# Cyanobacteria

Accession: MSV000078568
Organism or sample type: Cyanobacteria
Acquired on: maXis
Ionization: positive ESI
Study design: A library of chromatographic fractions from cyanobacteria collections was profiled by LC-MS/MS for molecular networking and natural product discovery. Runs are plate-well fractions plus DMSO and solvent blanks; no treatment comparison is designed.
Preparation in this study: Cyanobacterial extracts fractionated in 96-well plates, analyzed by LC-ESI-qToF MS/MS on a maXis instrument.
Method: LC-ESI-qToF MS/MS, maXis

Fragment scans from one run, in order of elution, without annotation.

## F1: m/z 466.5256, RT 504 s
strong (>30%): 242.2904 357.2642 463.2761 463.7800 464.3029 464.7667
medium (5-30%): 240.2704 282.1232 299.1682 303.1678 332.9404 427.2896 455.5449 463.3366

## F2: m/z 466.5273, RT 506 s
strong (>30%): 466.5331
medium (5-30%): 214.2529 463.2838
weak (<5%): 129.9872 226.9539 262.9188 270.9668 271.1666 283.1807 337.2024 413.8131 424.2263 432.2452 464.3104

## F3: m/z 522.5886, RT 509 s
strong (>30%): 184.8867 363.1617 390.9086 401.9924 412.0870 417.8563 456.3153 459.8211 479.8806 485.7934 519.2462 519.5229 520.5532 520.5941

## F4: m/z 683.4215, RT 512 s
strong (>30%): 683.4314
medium (5-30%): 158.9619 226.9534 243.9500 256.8329 257.1584 305.1610 353.2774 378.9019 424.8996 428.2086 447.9023 507.4183 637.7704

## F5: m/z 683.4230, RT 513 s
strong (>30%): 683.4311
medium (5-30%): 129.9850 226.9451 245.1635 288.9133 327.9293 335.8626 382.8593 474.3803 519.3632 548.8256 603.0612 614.8237 625.2259

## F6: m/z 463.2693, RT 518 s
strong (>30%): 137.0960 227.0501 242.2867 243.2912 327.9223 330.9097 356.9038 377.1177 423.0961 450.2681 460.2710 461.1556 461.2834 461.3198

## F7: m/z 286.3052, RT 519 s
strong (>30%): 124.1170 140.9682 141.9554 183.0746 183.1096 184.0372 185.0430 206.8604 220.9358 243.9781 247.8921 284.1871 284.2139 284.2872

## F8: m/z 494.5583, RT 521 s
strong (>30%): 494.5656
medium (5-30%): 226.9495 288.9231
weak (<5%): 166.0888 221.1422 242.2804 264.1211 270.3063 282.9535 356.9115 363.8521 424.7314 455.3039 492.3039

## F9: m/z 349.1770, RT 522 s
strong (>30%): 349.1813
medium (5-30%): 138.1254 153.0578 160.1431 184.0772 288.9164 304.2640 306.2739 328.8993 335.0349 347.1192 347.1754 347.2906
weak (<5%): 235.9218

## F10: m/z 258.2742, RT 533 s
strong (>30%): 107.0924 138.1350 162.0380 196.1563 207.1768 236.8955 256.2631 256.2994
medium (5-30%): 111.1254 189.0840 201.1296 215.0493 221.1541 240.2614

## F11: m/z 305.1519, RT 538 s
strong (>30%): 305.1565
medium (5-30%): 109.0974 128.9524 162.0606 184.8776 220.9171 220.9408 233.0633 289.1806 303.0677 303.1355
weak (<5%): 147.9985 267.1668 289.2720

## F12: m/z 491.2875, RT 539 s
strong (>30%): 138.1325 226.9480 288.9235 356.9090 386.9711 394.3153 401.1742 427.2778 485.3321 488.2594 488.4810 489.3435
medium (5-30%): 424.8841

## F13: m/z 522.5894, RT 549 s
strong (>30%): 522.5961
medium (5-30%): 245.0674 252.8773 271.3180 295.0421 321.2604 457.3066 482.2554 490.8072 496.9552
weak (<5%): 226.1217 270.3092 457.2683 486.2015

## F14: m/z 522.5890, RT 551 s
strong (>30%): 522.5951
medium (5-30%): 252.8865 265.1732 317.9013 318.9384 416.2829 519.8581 520.5750
weak (<5%): 177.1131 270.3152 271.3210 320.8571 382.8324 426.3159

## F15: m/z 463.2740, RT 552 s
strong (>30%): 177.0866 180.9986 227.2001 228.1641 251.2371 255.2627 327.9295 354.9475 405.1507 460.3201 460.5037 461.0677 461.2994

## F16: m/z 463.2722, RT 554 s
strong (>30%): 137.0982 141.1263 184.8821 217.0824 220.0453 242.2904 242.9715 266.2307 326.8706 385.2699 421.3660 449.3930 460.2046 461.3624

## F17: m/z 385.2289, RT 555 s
strong (>30%): 385.2339
medium (5-30%): 107.9694 162.8877 193.0990 246.9618 282.1202 287.1209 296.9969 307.1631 315.1039 377.2219 377.7594 382.4406 383.3269

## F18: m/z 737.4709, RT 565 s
strong (>30%): 737.4817
medium (5-30%): 90.9735 226.8073 226.9505 325.0560 364.0797 413.2631 466.8894 469.2708 469.9214 509.2686 566.9055 692.8155 734.9216

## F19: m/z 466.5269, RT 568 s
strong (>30%): 466.5327
medium (5-30%): 463.2897 463.7784 464.2992
weak (<5%): 190.0083 253.7415 265.9649 275.1468 285.8765 383.3812 397.7450 463.2064 464.2249 464.7867

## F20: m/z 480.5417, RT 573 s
strong (>30%): 209.0353 242.2767 257.3078 323.7973 347.8694 369.2545 434.8557 441.2942 448.7736 454.3351 472.2539 477.2341 477.2715 478.0412

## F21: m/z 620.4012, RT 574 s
strong (>30%): 620.4103
medium (5-30%): 157.1179 226.9563 241.1078 251.7708 264.2770 336.2061 362.9241 525.0355 552.3665 604.6082 605.6057 608.9218 618.4198

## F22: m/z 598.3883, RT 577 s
strong (>30%): 595.3817 596.3873 598.3956
medium (5-30%): 153.0921 159.9718 163.1161 210.1157 226.9527 386.2661 430.9167 432.9112 566.9463 588.9164 595.9158

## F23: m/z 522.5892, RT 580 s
strong (>30%): 184.8853 260.9126 270.3230 278.1830 438.1918 475.0055 477.7683 485.7976 486.2891 489.2693 490.7893 519.8392 519.8812 520.5790

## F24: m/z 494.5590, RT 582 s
strong (>30%): 494.5630
medium (5-30%): 226.9515
weak (<5%): 144.1211 177.1076 227.9476 257.8159 344.9323 362.9279 395.7234 423.9764 430.7404 491.3053 492.5512 492.7965

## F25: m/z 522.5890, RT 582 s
strong (>30%): 522.5957
medium (5-30%): 184.8911 270.3145 388.8518
weak (<5%): 252.8714 278.8303 320.8568 356.9035 448.4494 492.2800 518.3930 519.8531 520.4009 520.5754

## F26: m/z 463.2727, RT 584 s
strong (>30%): 158.9646 209.1218 226.9660 242.2848 258.9709 259.8748 263.1674 350.1266 376.8353 390.2235 393.2049 417.1968 422.9975 445.9619

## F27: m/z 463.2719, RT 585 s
strong (>30%): 144.9180 157.1378 160.9933 190.9700 199.0013 233.0878 311.2123 327.9296 397.2387 416.1855 422.2164 460.7686 461.2729 461.4781

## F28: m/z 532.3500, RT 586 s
strong (>30%): 530.5248 532.3553
medium (5-30%): 226.9501 254.1479 362.9249 463.2817 465.2124 466.2189 495.2216 497.8159 521.8692 529.3210 529.8851 530.3158

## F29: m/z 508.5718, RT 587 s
strong (>30%): 508.5773
medium (5-30%): 158.9744 159.8791 247.0621 256.2527 256.3164 259.0416 285.2951 361.1162 362.1912 371.1701 373.9013 417.2461 449.7912

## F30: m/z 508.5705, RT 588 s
strong (>30%): 166.0865 167.0935 256.2574 270.3142 329.1893 353.1395 373.1635 392.2599 439.1595 467.7897 490.5519 499.8608 505.8242 506.5656

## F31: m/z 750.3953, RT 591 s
strong (>30%): 709.3778 710.3807 711.3792
medium (5-30%): 432.9490 656.3847 683.4326 693.3322 707.6827 711.6167 712.3787 713.3839 746.8574 747.7913
weak (<5%): 455.3191

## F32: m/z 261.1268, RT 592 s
strong (>30%): 258.2735 259.1064 259.1442 259.2778
medium (5-30%): 122.0986 165.9016 187.0600 242.0605 259.0804

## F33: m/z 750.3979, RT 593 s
strong (>30%): 709.3797 710.3837 711.3788 712.3831
medium (5-30%): 193.1297 226.9505 265.9634 356.9228 443.7420 484.3073 693.3422 695.3528 747.8558 750.3954

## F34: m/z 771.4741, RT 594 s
strong (>30%): 226.9540 771.4825
medium (5-30%): 93.9435 158.9632 252.8785 262.8286 262.8867 316.1718 362.9300 430.9108 498.9005 513.2400 566.8891 769.4441

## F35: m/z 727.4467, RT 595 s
strong (>30%): 727.4571
medium (5-30%): 226.9552 288.9266 354.8837 461.0633 467.2464 566.8782 592.8047 593.8107 641.8173 657.3799 685.4285 711.4155 725.5491

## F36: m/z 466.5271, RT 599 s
strong (>30%): 466.5332
medium (5-30%): 188.1063 299.1059 316.1711 373.2231 399.1747 441.2076 463.2715 463.7754 464.3084
weak (<5%): 158.9648 187.0539 226.9431 396.6576

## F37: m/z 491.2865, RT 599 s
strong (>30%): 127.1504 218.9332 226.9566 242.2858 270.3162 314.9619 350.7183 362.9517 373.2193 391.1984 395.1765 460.7886 488.3699 489.3130

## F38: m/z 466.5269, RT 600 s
strong (>30%): 259.1274 309.0594 329.1841 463.2742 463.7860 464.3018 464.3759 464.7792
medium (5-30%): 155.1032 158.9940 265.9635 285.1968 393.2403 401.9312

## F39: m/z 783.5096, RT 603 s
strong (>30%): 184.0742 201.0359 226.9496 413.2136 413.2589 415.1578 497.3057 512.8604 514.8652 569.3312 570.3299 779.5266 780.5482 781.5314

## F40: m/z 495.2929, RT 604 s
strong (>30%): 226.9515 362.9265 492.5435 493.5477
medium (5-30%): 158.9651 242.2845 288.9267 463.2729 475.3155 493.2187 493.3932

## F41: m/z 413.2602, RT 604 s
strong (>30%): 413.2646
medium (5-30%): 99.9073 231.0954 233.0935 254.9922 262.1545 271.0847 279.0562 301.1410 331.2135 410.4699 411.2946 411.3578 411.4717

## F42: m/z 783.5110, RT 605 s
strong (>30%): 569.3257 783.5226
medium (5-30%): 226.9495 301.0898 315.1092 373.1066 393.2901 413.2073 493.3402 497.3107 527.2669 646.8245 766.5379 779.5159

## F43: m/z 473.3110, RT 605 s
strong (>30%): 305.1303 361.1926 417.2562
medium (5-30%): 238.9119 249.0666 250.0704 270.9742 306.1299 362.1921 413.2669 418.2567 419.2616 470.2816 471.3098

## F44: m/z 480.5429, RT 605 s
strong (>30%): 178.1102 226.9479 245.1104 395.1534 411.7226 413.2665 414.3153 414.4409 450.2929 476.5066 477.4476 478.1459 478.1982 478.2417

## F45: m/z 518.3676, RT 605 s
strong (>30%): 305.1273 361.1907 451.3750 473.3156 474.3212
medium (5-30%): 226.9510 242.9310 244.1392 249.0685 365.1700 417.2521 485.2880 494.9108 518.3732

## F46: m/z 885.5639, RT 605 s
strong (>30%): 413.2655 494.5631 495.2989
medium (5-30%): 129.9872 301.1545 410.4752 411.4736 414.2750 495.5713 496.3051 497.3100 614.2462 815.5267 883.5783

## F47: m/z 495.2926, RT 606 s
strong (>30%): 226.9496 362.9228 493.3870
medium (5-30%): 158.9636 164.0838 242.2833 254.2778 294.9408 437.2294 492.2493 492.3845 492.7781 493.3250 493.5553

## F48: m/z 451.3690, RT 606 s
strong (>30%): 413.2650
medium (5-30%): 97.1005 162.9030 221.2249 226.9511 271.1111 321.1565 337.8572 344.1714 355.8554 414.2630 421.8074 449.2592 449.2929

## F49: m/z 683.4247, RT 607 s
strong (>30%): 683.4323
medium (5-30%): 138.0671 173.0758 219.2136 226.9492 243.1186 262.9222 276.1284 292.9600 345.0174 413.2751 419.3828 430.9183 681.4255

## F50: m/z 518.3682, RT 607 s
strong (>30%): 270.3154 451.3786
medium (5-30%): 169.1213 209.9574 305.1503 345.2467 349.0959 379.9405 441.3424 450.4200 452.3877 473.3230 481.2500 515.7773

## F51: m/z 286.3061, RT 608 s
strong (>30%): 284.2956
medium (5-30%): 267.2682
weak (<5%): 71.1055 149.1438 177.1689 211.8452 221.9834 226.2145 243.8834 244.2549 245.8812 275.9404 283.1512 284.2508

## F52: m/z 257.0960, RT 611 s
strong (>30%): 257.0991
medium (5-30%): 133.0525 134.9486 151.1333 206.9142 207.1719 228.2209 233.8980 239.1425 255.1223 255.1605 255.2432

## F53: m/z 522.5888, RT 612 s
strong (>30%): 522.5955
weak (<5%): 226.9590 261.2552 270.3100 270.3370 277.1500 320.8661 340.3441 388.8483 453.3384 455.3038 519.0118 519.8465 520.5764

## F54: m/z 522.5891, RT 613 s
strong (>30%): 522.5936
weak (<5%): 101.0580 156.0435 185.8874 226.9532 252.8725 270.3205 271.3162 320.8640 327.7295 351.1871 388.8590 455.2722 520.5781

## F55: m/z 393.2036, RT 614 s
strong (>30%): 393.2062
medium (5-30%): 109.0657 137.0952 149.0227 167.0356 315.1624 362.8066 373.8183 391.2479
weak (<5%): 391.2029

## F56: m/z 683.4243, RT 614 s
strong (>30%): 683.4296
medium (5-30%): 122.1000 158.9581 213.0476 226.9571 236.9890 410.9296 423.2780 481.8633 517.1225 613.3608 617.3302 681.4542 681.5040

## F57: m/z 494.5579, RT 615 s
strong (>30%): 494.5631
medium (5-30%): 226.9503 362.9272 492.5500
weak (<5%): 158.9630 270.3146 427.2858 437.2342 455.3117 463.2884 491.2971 492.2981 492.3778 492.7842

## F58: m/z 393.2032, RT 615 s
strong (>30%): 393.2063
medium (5-30%): 149.0211 167.0308 183.0657 226.9543 281.1809 291.1395 329.2345 391.6866
weak (<5%): 191.0078 294.9485 301.2195 346.7784 391.1928

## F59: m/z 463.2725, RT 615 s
strong (>30%): 143.0262 185.0666 190.0930 226.9499 328.9962 333.2480 334.8085 340.9288 373.2191 401.7434 424.1435 428.7260 461.2824 461.3158

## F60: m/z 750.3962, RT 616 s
strong (>30%): 709.3798 710.3824 711.3792
medium (5-30%): 712.3821
weak (<5%): 226.9514 693.3495 694.3541 711.4780 713.3807 746.8433 750.3991

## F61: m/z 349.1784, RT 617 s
strong (>30%): 349.1805
medium (5-30%): 218.1712 229.1386 291.0921 318.1667 320.3288 346.1377 347.1594
weak (<5%): 160.1354

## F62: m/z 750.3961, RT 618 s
strong (>30%): 709.3819 710.3859 711.3830
medium (5-30%): 712.3837
weak (<5%): 693.3461 694.3507 695.3522 713.3875 746.8444 750.4056

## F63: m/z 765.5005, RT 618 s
strong (>30%): 158.9630 226.9514 251.2026 271.8985 291.1904 313.2769 497.3091 498.3095 498.9066 509.2732 566.8954 672.4173
medium (5-30%): 442.8662 736.4340

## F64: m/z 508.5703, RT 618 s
strong (>30%): 142.0549 166.9106 174.9374 226.9550 257.2563 257.2989 271.2261 273.1240 285.2974 346.7909 370.8520 421.2317 505.2239 506.5689

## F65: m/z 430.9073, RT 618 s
strong (>30%): 226.9524
medium (5-30%): 158.9647 187.9212 227.9539 228.9607 229.0671 259.1154 317.1568 320.8607 428.2282 429.1682 429.2058 429.2427 429.3144

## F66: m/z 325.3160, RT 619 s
strong (>30%): 284.2940
medium (5-30%): 158.9569 182.1896 215.8820 238.2453 285.2962 294.2699 300.8823 303.2899 303.9142 323.0930

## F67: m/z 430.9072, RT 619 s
strong (>30%): 226.9525 429.3229
medium (5-30%): 133.0828 149.0238 158.9617 177.1213 227.9554 360.2360 362.1954 362.9240 416.2526 428.2894 429.2525 429.2827

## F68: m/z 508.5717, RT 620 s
strong (>30%): 508.5780
medium (5-30%): 284.2974
weak (<5%): 171.0606 226.9531 256.2575 285.3358 338.3299 357.7584 370.2087 371.1590 417.2425 467.7981 505.9582 506.5589

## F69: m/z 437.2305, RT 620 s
strong (>30%): 226.9516 232.8815 250.9789 259.1092 306.8952 320.8647 334.3332 347.6701 358.1726 399.2639 401.3904 434.2151 434.2971 435.2183

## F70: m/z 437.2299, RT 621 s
strong (>30%): 129.9989 184.8865 188.9867 232.1257 304.9664 310.3038 320.8686 325.8355 338.3480 371.1664 371.2239 423.3529 435.2225 435.3011

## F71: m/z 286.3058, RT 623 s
strong (>30%): 284.2951 286.3093
medium (5-30%): 99.0995 178.1159 215.0582 217.1062 232.8723 242.0916 253.1844 266.2880 268.1474 268.3121

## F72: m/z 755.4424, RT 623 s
strong (>30%): 710.3848 711.3812 712.3848
medium (5-30%): 655.3103 695.3485 696.3537 713.3881
weak (<5%): 226.9527 265.9641 694.3513 709.3815 714.3831 752.4077 755.4485

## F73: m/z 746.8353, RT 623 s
strong (>30%): 709.3811 710.3846
medium (5-30%): 693.3475 711.3821
weak (<5%): 226.9493 441.2942 631.4182 653.3155 694.3452 709.2567 712.3802 746.8387

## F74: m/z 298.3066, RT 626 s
strong (>30%): 298.3096
medium (5-30%): 184.8889
weak (<5%): 130.9170 133.9840 145.0640 147.0604 165.0185 170.0802 185.8880 226.2528 252.8757 253.8860 257.2409 296.3008

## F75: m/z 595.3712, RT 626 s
strong (>30%): 108.0811 217.1174 226.9511 252.8710 258.8170 259.1469 306.8929 469.2356 481.2713 493.5612 521.3060 525.2922 528.1080 576.9567

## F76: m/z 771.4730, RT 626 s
strong (>30%): 226.9500 362.9245 430.9091 498.9055
medium (5-30%): 158.9665 262.8736 344.7842 375.2084 498.9837 566.8929 669.3882 768.4944 769.5281 769.7281

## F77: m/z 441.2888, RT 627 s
strong (>30%): 158.9616 188.1008 205.1060 226.9502 243.1233 267.0560 269.8670 306.8973 384.2467 406.2244 438.2354 439.2082 439.2579 439.2775

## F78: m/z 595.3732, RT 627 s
strong (>30%): 526.2875 595.3765
medium (5-30%): 120.9946 174.0798 226.9585 227.0168 227.9624 245.0667 254.9031 294.9410 346.2344 394.8130 509.2827 525.2819

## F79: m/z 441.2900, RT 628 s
strong (>30%): 441.2959
medium (5-30%): 226.9538 438.2380 439.2903
weak (<5%): 165.0945 262.1058 289.2072 406.2241 406.7336 437.2350 439.0531 439.2361 439.2817 439.3409

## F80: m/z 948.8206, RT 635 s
strong (>30%): 226.9522 441.2994
medium (5-30%): 132.9841 158.9632 278.2963 284.0699 301.1313 442.2977 443.2941 525.5973 530.5288 608.7850 870.2437 877.8578

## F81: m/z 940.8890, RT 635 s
strong (>30%): 522.5992 523.6014
medium (5-30%): 111.9011 158.9646 226.9489 265.9586 358.9718 430.9114 441.2975 520.5810 522.6758 524.6193 634.8713 805.3489

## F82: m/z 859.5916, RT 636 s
strong (>30%): 441.2975 442.3011
medium (5-30%): 226.9503
weak (<5%): 315.1586 320.8606 321.7032 362.9305 388.8627 393.8066 438.4859 443.2992 523.6461 857.4504 857.6953

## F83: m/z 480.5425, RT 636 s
strong (>30%): 441.2984
medium (5-30%): 137.1289 265.9684 277.8017 283.1815 363.4465 436.2114 442.2989 443.3095 445.2028 465.2963 468.0265 478.2475 478.4956

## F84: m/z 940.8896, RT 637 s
strong (>30%): 522.5967 523.6019
medium (5-30%): 158.9643 226.9513 265.9674 362.9263 430.9154 498.9170 520.5785 521.5926 523.5250 566.8846 623.8300 770.8453

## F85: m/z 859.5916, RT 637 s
strong (>30%): 441.2980 442.3012
medium (5-30%): 226.9536 443.3037
weak (<5%): 268.9691 315.1560 320.8628 335.8229 371.1701 429.1357 438.5059 444.3109 566.8910 653.8998

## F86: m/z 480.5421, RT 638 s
strong (>30%): 441.2971 442.2984
medium (5-30%): 171.0084 228.1312 253.8720 265.9611 267.9680 311.1071 327.9946 339.9643 343.2160 352.9034 398.9692 435.3715

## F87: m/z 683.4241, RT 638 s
strong (>30%): 131.0858 158.9660 226.9474 230.9400 249.2789 261.1183 271.0859 272.1610 275.0086 331.1815 611.0500 614.3311 636.3286 637.4939

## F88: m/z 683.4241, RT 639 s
strong (>30%): 683.4338
medium (5-30%): 153.0901 173.0805 375.3730 378.8980 380.0029 443.3145 448.9323 537.4624 549.0129 597.3231 645.9086 679.4528 681.4149

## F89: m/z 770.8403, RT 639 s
strong (>30%): 226.9506 362.9224 430.9164 566.9070 634.8781
medium (5-30%): 158.9660 164.0126 227.9599 363.9205 498.9028 602.2021 702.8812 767.5220 768.7202

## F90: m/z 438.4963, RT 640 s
strong (>30%): 438.5024
medium (5-30%): 129.9872 178.9026 238.9088 267.1601 274.0682 301.1821 371.1656 374.9289 420.7857 435.2503 435.7487 436.2557 436.4469

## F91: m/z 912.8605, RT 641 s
strong (>30%): 226.9527 494.5649 495.5681
medium (5-30%): 269.9586 311.9285 321.8628 437.1333 447.2782 467.0953 492.5429 498.9014 646.9243 847.5281 910.0289
